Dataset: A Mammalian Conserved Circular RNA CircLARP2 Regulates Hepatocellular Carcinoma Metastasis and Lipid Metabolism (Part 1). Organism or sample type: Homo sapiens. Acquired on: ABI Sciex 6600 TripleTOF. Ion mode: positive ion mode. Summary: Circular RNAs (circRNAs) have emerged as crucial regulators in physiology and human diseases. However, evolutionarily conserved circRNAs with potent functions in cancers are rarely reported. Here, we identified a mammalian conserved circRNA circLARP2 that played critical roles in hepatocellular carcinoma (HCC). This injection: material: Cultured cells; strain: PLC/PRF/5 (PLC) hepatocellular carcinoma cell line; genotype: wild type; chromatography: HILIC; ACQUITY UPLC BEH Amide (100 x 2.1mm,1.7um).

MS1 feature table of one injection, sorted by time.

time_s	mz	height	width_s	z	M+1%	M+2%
303	214.038	2.1e3	5	-	-	-
303	496.893	2.1e3	3	-	-	-
304	243.917	1.3e4	4	-	-	-
304	527.977	6.3e3	3	-	-	-
304	678.993	6.3e3	2	-	-	-
304	424.989	3.8e3	4	-	-	-
304	821.352	3.1e3	4	1	39	-
304	245.916	2.8e3	4	-	-	-
304	623.954	2.3e3	6	-	-	-
304	593.992	2.3e3	4	-	-	-
304	562.032	1.9e3	4	-	-	-
304	637.937	1.9e3	5	-	-	-
304	506.211	1.4e4	4	1	30	-
304	706.956	1.3e4	3	1	24	38
304	541.952	6.4e3	3	-	-	-
304	510.002	6.0e3	4	1	20	-
304	343.004	5.5e3	5	-	-	-
304	430.299	5.5e3	4	-	-	-
304	315.982	4.7e3	4	-	-	-
304	859.971	2.1e3	4	-	-	-
304	375.960	1.9e3	7	-	-	-
305	690.980	9.8e3	4	1	28	-
305	397.076	9.4e3	4	-	-	-
305	262.947	7.4e3	4	-	-	-
305	120.101	6.8e3	5	-	-	-
305	276.029	6.6e3	4	-	-	-
305	230.186	6.1e3	4	-	-	-
305	228.097	4.8e3	3	-	-	-
305	238.073	4.7e3	3	-	-	-
305	162.022	4.5e3	4	-	-	-
305	435.032	3.5e3	4	-	-	-
305	268.106	3.2e3	4	-	-	-
305	293.061	3.2e3	4	-	-	-
305	81.044	3.1e3	5	-	-	-
305	259.066	3.0e3	4	-	-	-
306	223.971	1.1e4	6	-	-	-
306	327.030	8.8e3	3	-	-	-
306	508.006	8.3e3	2	-	-	-
306	287.961	6.2e3	2	-	-	-
306	227.942	6.1e3	3	-	-	-
306	286.107	4.7e3	4	-	-	-
306	260.054	4.2e3	3	-	-	-
306	188.177	2.7e3	4	-	-	-
306	98.974	2.6e3	7	-	-	-
306	102.091	2.5e3	4	-	-	-
306	233.170	1.9e3	6	-	-	-
306	661.026	1.9e3	3	-	-	-
307	271.989	7.7e3	2	-	-	-
307	160.901	5.2e3	2	-	-	-
307	178.022	3.4e3	3	-	-	-
307	178.005	2.7e3	3	-	-	-
307	138.050	2.6e3	4	-	-	-
307	546.951	1.6e4	2	1	16	-
307	218.942	1.6e4	3	-	-	-
307	256.014	1.5e4	3	-	-	-
307	464.950	1.1e4	2	-	-	-
307	586.018	1.1e4	2	-	-	-
307	162.049	1.1e4	4	-	-	-
307	207.997	9.0e3	4	-	-	-
307	195.994	6.4e3	2	-	-	-
307	381.103	3.8e3	4	-	-	-
307	226.103	2.7e3	4	-	-	-
307	262.979	2.5e3	3	-	-	-
307	676.006	2.5e3	4	-	-	-
308	326.055	1.6e4	4	-	-	-
308	652.047	1.5e4	3	-	-	-
308	584.025	1.5e4	2	-	-	-
308	438.030	1.4e4	4	-	-	-
308	120.964	1.2e4	4	-	-	-
308	734.052	1.1e4	3	1	24	-
308	390.048	1.1e4	4	-	-	-
308	666.027	9.9e3	3	-	-	-
308	494.029	7.2e3	7	-	-	-
308	830.031	5.5e3	3	-	-	-
308	277.997	5.3e3	4	-	-	-
308	406.040	4.8e3	4	-	-	-
308	1046.956	4.0e3	2	-	-	-
308	344.983	3.9e3	5	-	-	-
308	205.067	2.6e3	6	-	-	-
308	817.054	2.2e3	4	-	-	-
308	412.029	2.1e3	5	-	-	-
308	358.028	2.1e3	4	-	-	-
309	766.040	1.0e4	3	-	-	-
309	1022.994	7.1e3	7	-	-	-
309	898.057	6.8e3	5	1	28	-
309	1104.998	5.9e3	4	-	-	-
309	930.045	5.7e3	3	-	-	-
309	654.061	4.3e3	4	-	-	-
309	736.067	4.0e3	4	-	-	-
309	892.003	3.8e3	5	-	-	-
309	490.959	3.5e3	5	-	-	-
309	636.057	3.1e3	5	-	-	-
309	740.042	2.8e3	5	-	-	-
309	685.040	2.7e3	5	-	-	-
309	658.038	2.6e3	7	-	-	-
309	1056.006	2.5e3	3	-	-	-
309	576.039	2.4e3	6	-	-	-
309	900.072	2.3e3	7	-	-	-
309	845.526	2.2e3	5	-	-	-
309	590.987	2.2e3	7	-	-	-
309	789.998	1.8e3	6	-	-	-
310	974.007	3.1e3	7	-	-	-
310	277.090	2.7e3	7	-	-	-
310	768.996	2.7e3	5	-	-	-
310	786.974	2.5e3	7	-	-	-
310	254.981	2.4e3	4	-	-	-
310	818.063	2.4e3	5	-	-	-
310	718.976	2.0e3	10	-	-	-
310	851.502	1.9e3	5	-	-	-
310	1138.014	1.8e3	16	-	-	-
310	851.000	4.0e3	4	-	-	-
310	828.996	2.4e3	11	-	-	-
310	457.965	2.3e3	3	-	-	-
310	933.514	1.9e3	4	-	-	-
311	186.419	1.2e4	17	-	-	-
311	703.975	4.9e3	5	-	-	-
311	349.912	2.9e3	4	-	-	-
311	527.490	2.7e3	6	2	45	-
311	277.085	2.6e3	7	-	-	-
311	1071.997	2.0e3	3	-	-	-
311	190.002	1.9e3	15	-	-	-
312	1007.362	6.2e3	8	-	-	-
312	1015.011	4.9e3	15	-	-	-
312	799.517	2.2e3	10	-	-	-
312	1056.513	2.1e3	8	-	-	-
312	432.656	2.1e3	15	-	-	-
312	325.039	1.9e3	6	-	-	-
312	431.661	1.4e4	13	-	-	-
312	898.023	1.4e4	4	-	-	-
312	980.028	1.1e4	4	-	-	-
312	1090.528	1.0e4	11	-	-	-
312	1144.358	9.9e3	7	-	-	-
312	1010.029	8.7e3	4	1	25	-
312	1142.514	7.3e3	5	-	-	-
312	638.513	7.2e3	5	-	-	-
312	1035.023	6.2e3	3	-	-	-
312	1199.369	5.9e3	5	-	-	-
312	840.391	5.8e3	12	-	-	-
312	870.353	5.5e3	7	-	-	-
312	953.026	5.3e3	7	-	-	-
312	1101.505	5.1e3	7	2	86	-
312	979.004	4.8e3	16	-	-	-
312	1003.883	4.6e3	8	-	-	-
312	1117.702	3.6e3	3	-	-	-
312	1174.031	3.4e3	11	-	-	-
312	1132.027	3.4e3	9	-	-	-
312	721.520	2.9e3	10	-	-	-
312	746.996	2.6e3	21	-	-	-
312	911.002	2.4e3	18	-	-	-
312	1085.624	2.2e3	7	-	-	-
312	677.899	2.0e3	5	-	-	-
313	1062.026	1.3e4	8	1	13	-
313	896.500	1.1e4	17	-	-	-
313	952.690	9.1e3	6	-	-	-
313	1171.695	7.7e3	10	-	-	-
313	1199.027	7.2e3	9	-	-	-
313	1097.011	5.4e3	9	-	-	-
313	1179.015	4.8e3	14	1	58	-
313	814.999	4.6e3	4	-	-	-
313	1035.997	2.2e3	6	-	-	-
313	1199.695	1.9e3	5	-	-	-
314	1143.691	1.6e4	7	1	21	-
314	1144.029	1.6e4	7	1	10	-
314	1034.694	1.2e4	8	-	-	-
314	978.505	8.9e3	10	-	-	-
314	1089.362	8.8e3	9	1	18	-
314	1010.019	8.2e3	4	1	26	-
314	1117.024	7.4e3	7	-	-	-
314	980.356	6.8e3	8	-	-	-
314	922.138	4.7e3	9	-	-	-
314	898.350	4.0e3	4	-	-	-
314	1124.340	4.0e3	3	-	-	-
314	104.674	3.5e3	9	-	-	-
314	1152.009	2.8e3	12	-	-	-
314	529.020	2.8e3	9	-	-	-
314	1042.344	2.4e3	9	-	-	-
314	974.509	2.0e3	10	-	-	-
314	677.975	2.0e3	5	-	-	-
314	923.129	2.0e3	9	-	-	-
314	418.986	1.8e3	3	-	-	-
314	952.352	1.6e4	5	1	19	-
314	979.686	1.6e4	7	1	22	-
314	1034.359	1.6e4	7	1	14	-
314	679.510	1.3e4	8	-	-	-
314	814.498	1.2e4	16	-	-	-
314	1171.366	1.2e4	8	1	15	-
314	1059.998	1.2e4	9	-	-	-
314	1101.008	1.2e4	5	-	-	-
314	1198.365	1.1e4	8	3	109	-
314	855.499	1.1e4	17	1	26	-
314	650.489	1.1e4	7	-	-	-
314	1062.358	1.1e4	8	-	-	-
314	1019.507	9.9e3	15	-	-	-
314	732.495	9.9e3	8	2	53	-
314	1007.699	7.7e3	7	-	-	-
314	1089.704	7.7e3	8	-	-	-
314	855.995	4.9e3	8	2	60	-
314	1199.381	4.8e3	5	-	-	-
314	847.024	3.3e3	9	-	-	-
314	1151.675	2.8e3	5	-	-	-
